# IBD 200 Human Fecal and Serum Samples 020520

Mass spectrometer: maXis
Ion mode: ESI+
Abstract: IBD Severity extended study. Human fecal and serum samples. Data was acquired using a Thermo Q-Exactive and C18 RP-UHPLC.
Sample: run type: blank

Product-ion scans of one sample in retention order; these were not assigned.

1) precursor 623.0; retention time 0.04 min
623.0 999
540.0 670
478.0 251
558.0 221
476.0 136
456.0 120
394.0 120
416.0 110
541.0 78
414.0 73

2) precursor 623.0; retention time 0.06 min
623.0 999
540.0 789
478.0 265
558.0 262
476.0 173
394.0 119
456.0 108
541.0 84
414.0 80
416.0 71

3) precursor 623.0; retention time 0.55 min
623.0 999
540.0 850
478.0 314
558.0 303
476.0 165
394.0 149
456.0 129
414.0 101
416.0 98
541.0 96

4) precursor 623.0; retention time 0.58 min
623.0 999
540.0 750
478.0 291
558.0 262
476.0 166
456.0 151
394.0 130
541.0 102
416.0 96
414.0 86

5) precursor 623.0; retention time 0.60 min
623.0 999
540.0 732
478.0 261
558.0 245
476.0 128
394.0 126
456.0 116
416.0 98
541.0 84
414.0 75

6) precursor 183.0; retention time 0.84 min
98.0 999
114.0 371
132.0 117
56.9 116
118.9 85
142.0 84
117.0 75
116.0 64
72.9 60
85.0 51

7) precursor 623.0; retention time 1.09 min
623.0 999
540.0 754
478.0 266
558.0 252
456.0 131
476.0 129
394.0 118
541.0 84
414.0 82
416.0 76

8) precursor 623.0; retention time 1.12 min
623.0 999
540.0 770
478.0 267
558.0 223
476.0 142
394.0 140
456.0 105
414.0 101
416.0 98
541.0 73

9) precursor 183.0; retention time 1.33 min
98.0 999
114.0 612
118.9 228
132.0 203
56.9 156
100.9 141
142.0 141
116.0 105
72.9 104
160.0 85

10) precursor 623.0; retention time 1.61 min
623.0 999
540.0 824
478.0 245
558.0 226
394.0 157
476.0 154
456.0 114
416.0 97
541.0 80
414.0 75

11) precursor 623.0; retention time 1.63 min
623.0 999
540.0 758
478.0 283
558.0 221
476.0 160
394.0 137
456.0 126
416.0 94
414.0 75
541.0 68

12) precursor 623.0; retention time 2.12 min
623.0 999
540.0 770
478.0 266
558.0 253
456.0 135
476.0 135
394.0 114
541.0 98
416.0 77
414.0 77

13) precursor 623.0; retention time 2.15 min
623.0 999
540.0 722
478.0 271
558.0 267
476.0 151
394.0 144
456.0 144
541.0 88
414.0 87
332.0 77

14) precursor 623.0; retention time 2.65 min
623.0 999
540.0 763
478.0 325
558.0 272
394.0 193
476.0 175
456.0 119
541.0 104
414.0 100
416.0 99

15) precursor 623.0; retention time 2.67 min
623.0 999
540.0 795
478.0 253
558.0 210
476.0 160
394.0 155
456.0 122
416.0 95
541.0 88
414.0 86

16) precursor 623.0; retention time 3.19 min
623.0 999
540.0 788
478.0 262
558.0 254
394.0 151
456.0 146
476.0 124
541.0 112
416.0 97
352.0 76

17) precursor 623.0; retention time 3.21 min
623.0 999
540.0 823
558.0 251
478.0 240
394.0 146
456.0 144
476.0 131
414.0 104
416.0 101
541.0 88

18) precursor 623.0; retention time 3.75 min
623.0 999
540.0 762
478.0 272
558.0 256
476.0 150
456.0 129
394.0 117
414.0 97
541.0 92
416.0 91

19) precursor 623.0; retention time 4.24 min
623.0 999
540.0 794
478.0 330
558.0 246
394.0 147
476.0 140
456.0 131
416.0 121
541.0 114
332.0 80

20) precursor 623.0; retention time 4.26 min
623.0 999
540.0 730
478.0 262
558.0 178
394.0 152
476.0 135
456.0 95
416.0 88
541.0 84
414.0 72

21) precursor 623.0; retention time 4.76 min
623.0 999
540.0 807
478.0 247
558.0 246
476.0 153
394.0 143
541.0 120
456.0 116
416.0 113
332.0 69

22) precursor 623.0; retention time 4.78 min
623.0 999
540.0 777
478.0 280
558.0 208
476.0 128
456.0 108
541.0 101
394.0 101
414.0 93
416.0 64

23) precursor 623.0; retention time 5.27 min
623.0 999
540.0 816
478.0 311
558.0 259
476.0 141
394.0 126
456.0 122
416.0 99
541.0 92
414.0 84

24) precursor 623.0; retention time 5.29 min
623.0 999
540.0 768
478.0 248
558.0 244
476.0 161
394.0 149
456.0 132
416.0 106
414.0 92
541.0 87

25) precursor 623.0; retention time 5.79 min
623.0 999
540.0 747
478.0 255
558.0 236
476.0 140
394.0 109
456.0 107
541.0 96
416.0 78
414.0 76

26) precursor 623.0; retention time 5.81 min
623.0 999
540.0 859
558.0 267
478.0 230
394.0 143
541.0 133
476.0 124
456.0 123
416.0 89
332.0 71

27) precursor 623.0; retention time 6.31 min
623.0 999
540.0 768
478.0 255
558.0 202
456.0 135
476.0 125
394.0 117
416.0 94
541.0 75
414.0 70

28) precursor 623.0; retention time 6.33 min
623.0 999
540.0 848
478.0 268
558.0 227
394.0 155
476.0 154
456.0 135
416.0 115
414.0 105
541.0 85

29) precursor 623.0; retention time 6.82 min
623.0 999
540.0 810
558.0 267
478.0 243
476.0 153
394.0 134
414.0 118
541.0 118
456.0 107
416.0 91

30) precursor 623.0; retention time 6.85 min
623.0 999
540.0 747
478.0 300
558.0 240
476.0 147
394.0 117
456.0 103
541.0 83
416.0 79
414.0 77

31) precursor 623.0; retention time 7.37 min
623.0 999
540.0 734
478.0 246
558.0 196
394.0 128
476.0 127
456.0 109
541.0 79
416.0 72
414.0 70

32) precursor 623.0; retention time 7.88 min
623.0 999
540.0 751
478.0 287
558.0 227
394.0 132
476.0 116
456.0 100
414.0 91
332.0 67
541.0 66

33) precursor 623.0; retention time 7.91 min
623.0 999
540.0 897
478.0 270
558.0 247
394.0 146
456.0 135
476.0 128
416.0 97
541.0 94
414.0 90

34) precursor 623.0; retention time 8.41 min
623.0 999
540.0 718
478.0 302
558.0 228
394.0 164
456.0 133
476.0 133
541.0 99
414.0 94
416.0 82

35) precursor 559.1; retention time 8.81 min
559.1 999
82.9 44
559.4 39
184.9 37

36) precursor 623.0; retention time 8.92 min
623.0 999
540.0 821
478.0 302
558.0 238
476.0 169
394.0 141
456.0 136
541.0 102
414.0 83
416.0 76

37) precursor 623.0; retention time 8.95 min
623.0 999
540.0 695
558.0 266
478.0 261
456.0 152
394.0 141
476.0 135
414.0 94
416.0 89
541.0 86

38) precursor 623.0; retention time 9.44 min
623.0 999
540.0 668
478.0 299
558.0 239
476.0 150
456.0 146
394.0 126
414.0 102
541.0 79
416.0 76

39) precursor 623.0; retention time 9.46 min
623.0 999
540.0 734
558.0 241
478.0 238
456.0 156
394.0 134
541.0 123
416.0 118
476.0 102
332.0 74

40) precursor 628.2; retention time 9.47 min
355.1 999
285.0 487
223.1 397
299.1 333
357.1 326
371.1 235
359.0 226
356.1 185
225.0 158
341.0 139

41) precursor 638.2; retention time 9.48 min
635.1 999
636.1 465
638.2 85
634.2 76
635.3 37
82.9 34
171.0 32
96.9 31

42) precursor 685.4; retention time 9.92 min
685.4 999
683.6 86
137.0 65
82.9 61

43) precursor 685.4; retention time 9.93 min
685.4 999
360.3 66
284.8 52
407.3 50

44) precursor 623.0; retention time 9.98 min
623.0 999
540.0 689
478.0 280
558.0 229
476.0 129
456.0 122
394.0 107
541.0 92
416.0 85
414.0 75

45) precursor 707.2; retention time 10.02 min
707.2 999
355.1 54
357.1 42
225.1 29
361.0 24
707.3 23
360.0 22
373.1 20
356.1 19
705.5 15

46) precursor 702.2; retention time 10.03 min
355.1 999
223.1 504
371.1 411
356.1 372
429.1 322
359.0 288
299.1 245
360.0 184
224.1 175
357.1 175

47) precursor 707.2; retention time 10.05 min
707.2 999
357.1 41
223.1 23
355.1 22
356.1 19
431.1 14
362.0 12
361.0 12
371.1 11
359.0 11

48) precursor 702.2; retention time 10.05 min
355.1 999
223.1 573
359.0 361
356.1 358
299.1 356
371.1 324
429.1 310
285.0 226
357.1 193
297.1 190

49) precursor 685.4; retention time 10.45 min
685.4 999
683.4 109
190.9 77
153.0 72
357.2 67
269.1 61
355.4 58
683.6 58
323.1 55
685.3 54

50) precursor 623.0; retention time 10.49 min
623.0 999
540.0 851
478.0 312
558.0 271
456.0 155
394.0 151
476.0 141
416.0 135
414.0 99
541.0 91

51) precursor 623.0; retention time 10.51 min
623.0 999
540.0 809
478.0 305
558.0 296
456.0 142
476.0 134
394.0 124
414.0 106
416.0 89
332.0 64

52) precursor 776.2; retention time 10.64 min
355.1 999
371.1 495
223.1 320
299.1 313
359.0 271
356.1 257
429.1 251
285.0 203
297.1 163
445.1 154

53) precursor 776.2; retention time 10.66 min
355.1 999
371.1 507
299.1 307
223.1 250
359.0 245
429.1 219
356.1 175
357.1 173
372.1 129
281.0 128

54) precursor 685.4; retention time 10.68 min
685.4 999
683.5 65
123.0 64
179.1 64
80.9 63
133.0 63
181.1 52

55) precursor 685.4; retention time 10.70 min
685.4 999
190.9 74
235.1 66
134.0 58
329.2 57
123.9 55
518.7 55
683.6 54
685.3 52

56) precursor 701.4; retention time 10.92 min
701.4 999
697.6 92
701.6 67
699.7 57
229.0 55
407.2 48
251.1 41
341.2 41
698.6 40

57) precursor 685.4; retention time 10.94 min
685.4 999
685.6 136
685.6 132
683.6 88
271.1 85
171.0 72
683.3 58
190.9 55
82.9 54
295.1 53

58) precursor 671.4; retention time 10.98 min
671.4 999
80.9 88
209.1 60
221.1 54
295.2 48
116.0 42
165.1 37
237.1 36
669.4 32

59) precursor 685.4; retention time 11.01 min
685.4 999
65.0 65
628.5 59
197.1 57
311.2 55
116.0 51
218.9 51
685.3 48
137.1 46
685.6 46

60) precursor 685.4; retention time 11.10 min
685.4 999
223.1 86
248.9 68
369.2 64
177.1 57
65.0 54
685.6 53
394.2 50
265.1 49
293.2 46

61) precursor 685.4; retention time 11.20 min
685.4 999
683.6 114
685.6 87
683.4 84
137.1 64
80.9 62
305.2 61
216.9 59
103.0 58
343.2 58

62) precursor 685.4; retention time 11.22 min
685.4 999
159.0 70
683.6 64
197.1 59
175.0 55
330.8 53
311.1 53
227.0 51

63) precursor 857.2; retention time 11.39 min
855.2 999
857.2 708
358.1 70
227.0 61
815.0 59
223.1 56
355.1 56
301.1 55
356.1 54

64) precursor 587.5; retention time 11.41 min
587.5 999
91.0 294
80.9 182
123.0 177
216.9 172
227.0 157
181.1 127
209.1 109
159.0 104
237.1 80

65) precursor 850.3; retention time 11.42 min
355.1 999
371.1 667
429.1 460
356.1 399
299.1 344
372.1 224
359.0 209
223.1 191
297.1 150
149.0 139

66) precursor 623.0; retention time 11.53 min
623.0 999
540.0 829
558.0 347
478.0 339
476.0 215
394.0 150
456.0 135
541.0 119
414.0 105
416.0 98

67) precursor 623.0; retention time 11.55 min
540.0 999
623.0 981
558.0 304
478.0 247
394.0 145
456.0 131
476.0 125
416.0 124
414.0 93
541.0 79

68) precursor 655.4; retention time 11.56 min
655.4 999
460.3 640
461.3 220
462.3 127
159.0 121
653.4 94
216.9 83
445.3 78
446.3 72
227.0 63

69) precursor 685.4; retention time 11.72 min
685.4 999
227.0 106
383.2 79
216.9 69
381.2 59
245.0 50
685.6 49
200.9 46
683.6 46
218.9 46

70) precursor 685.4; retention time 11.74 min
685.4 999
685.6 103
355.1 96
216.9 84
360.0 64
359.0 53
683.6 51
227.0 49
221.1 46
430.1 44

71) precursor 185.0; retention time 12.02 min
117.0 999
119.0 330
127.0 312
57.9 298
99.0 179
58.9 154
84.9 118
60.9 103
129.0 96
59.9 91

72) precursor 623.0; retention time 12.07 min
623.0 999
540.0 747
478.0 259
558.0 187
476.0 155
394.0 130
541.0 129
456.0 128
332.0 112
414.0 101

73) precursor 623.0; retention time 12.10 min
623.0 999
540.0 909
478.0 331
558.0 201
394.0 148
456.0 93
476.0 81
414.0 81
216.9 75
332.0 75

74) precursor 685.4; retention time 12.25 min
685.4 999
216.9 111
227.0 100
683.6 61
255.1 45
80.9 40
91.0 40
209.1 40
171.0 36
281.1 34

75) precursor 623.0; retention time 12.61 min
623.0 999
540.0 574
558.0 250
394.0 152
476.0 142
478.0 132
216.9 107
456.0 96
541.0 72
227.0 68

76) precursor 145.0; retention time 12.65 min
62.9 999
64.9 379
122.0 115
124.0 83
57.9 65
59.9 63
132.0 43

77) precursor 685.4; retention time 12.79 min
685.4 999
226.9 107
216.9 79
163.0 70
683.6 62
218.9 56
137.1 52
181.1 49
685.6 49
276.9 45

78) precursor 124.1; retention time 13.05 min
106.1 999
122.1 544
121.1 482
79.1 341
120.1 336
77.0 294
107.1 293
95.0 149
80.0 120
105.0 118

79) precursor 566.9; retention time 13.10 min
227.0 999
159.0 496
91.0 200
309.2 42
173.0 38
228.0 38
362.9 38
172.0 34

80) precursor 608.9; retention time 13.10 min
201.0 999
336.9 208
226.9 202
91.0 74
208.9 69
159.0 54
372.3 54
268.9 53

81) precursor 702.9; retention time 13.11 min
227.0 999
362.9 266
159.0 134
91.0 118
430.9 118
216.9 92
218.9 80
200.9 60
356.1 55
551.3 48

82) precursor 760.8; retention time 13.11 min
227.0 999
216.9 447
352.9 312
101.1 264
420.9 178
91.0 130
422.9 128
354.9 114
294.9 101
200.9 93

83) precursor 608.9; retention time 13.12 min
201.0 999
336.9 201
159.0 144
227.0 95
216.9 71
65.0 62
91.0 53
280.9 47
337.9 44
203.0 42

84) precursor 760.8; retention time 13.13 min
227.0 999
216.9 391
101.1 291
352.9 267
420.9 267
159.0 215
362.9 199
218.9 178
422.9 86
294.9 85

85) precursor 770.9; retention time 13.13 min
227.0 999
362.9 434
430.9 327
294.9 123
159.0 110
201.0 85
228.0 66
91.0 50
566.8 37
565.8 33

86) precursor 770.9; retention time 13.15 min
227.0 999
362.9 406
430.9 370
159.0 156
294.9 129
431.9 61
201.0 58
228.0 47
566.9 40
498.9 38

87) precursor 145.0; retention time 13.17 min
62.9 999
64.9 558
122.0 216
124.0 92
132.0 38
104.0 36

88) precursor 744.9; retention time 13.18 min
201.0 999
336.9 788
404.9 332
227.0 253
159.0 222
472.9 159
65.0 105
430.9 74
216.9 66
91.0 58

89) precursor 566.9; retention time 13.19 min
227.0 999
159.0 578
91.0 333
228.0 46
362.9 33

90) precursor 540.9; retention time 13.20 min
201.0 999
65.0 188
159.0 163
91.0 102
294.9 56
226.9 53
336.9 52
92.0 50

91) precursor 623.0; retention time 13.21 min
623.0 999
540.0 740
478.0 282
558.0 234
394.0 180
416.0 106
476.0 98
456.0 94
541.0 90
352.0 74

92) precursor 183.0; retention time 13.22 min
117.0 999
127.0 272
57.9 230
96.9 129
99.0 112
133.0 102
84.9 65
58.9 60
68.9 54
102.9 52

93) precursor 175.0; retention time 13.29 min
92.9 999
94.9 621
57.9 141
117.0 91
110.9 77
133.9 64
112.9 49
93.9 49
127.0 48
133.0 40

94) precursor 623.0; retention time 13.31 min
623.0 999
540.0 675
558.0 225
478.0 183
394.0 105
476.0 91
416.0 90
456.0 86
541.0 57
332.0 49

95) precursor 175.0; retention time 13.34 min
90.9 999
92.9 601
94.9 299
110.9 175
85.0 125
108.9 110
96.9 53
57.9 48
68.9 42
127.0 41

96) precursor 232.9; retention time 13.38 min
85.0 999
158.9 286
130.9 124
140.9 118
194.9 87
176.9 83
128.9 76
146.9 75
112.9 74
103.0 64

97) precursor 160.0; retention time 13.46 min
72.9 999
90.9 160
71.9 144
55.9 125
85.0 72
74.9 68
118.9 36
59.0 32

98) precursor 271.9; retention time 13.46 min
85.0 999
156.9 461
174.9 383
112.9 290
192.9 231
146.9 206
164.9 184
210.9 172
182.9 158
128.9 153

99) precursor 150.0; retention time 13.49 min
67.9 999
68.9 275
72.9 132
100.0 88
109.0 68
71.9 65
69.9 58
131.0 56
90.9 52

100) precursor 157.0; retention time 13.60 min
72.9 999
71.9 337
55.9 165
90.9 152
89.9 96
100.9 58
109.0 50
61.0 45
67.9 42
70.9 41

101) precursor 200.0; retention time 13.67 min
72.9 999
71.9 247
129.0 197
132.0 186
177.0 166
90.9 162
74.9 160
55.9 152
116.0 114
108.0 91

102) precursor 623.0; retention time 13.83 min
623.0 999
540.0 746
478.0 290
558.0 205
476.0 156
456.0 129
394.0 122
414.0 85
416.0 85
541.0 83

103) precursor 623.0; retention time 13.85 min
623.0 999
540.0 780
478.0 254
558.0 238
394.0 143
476.0 135
456.0 121
414.0 87
541.0 82
332.0 67
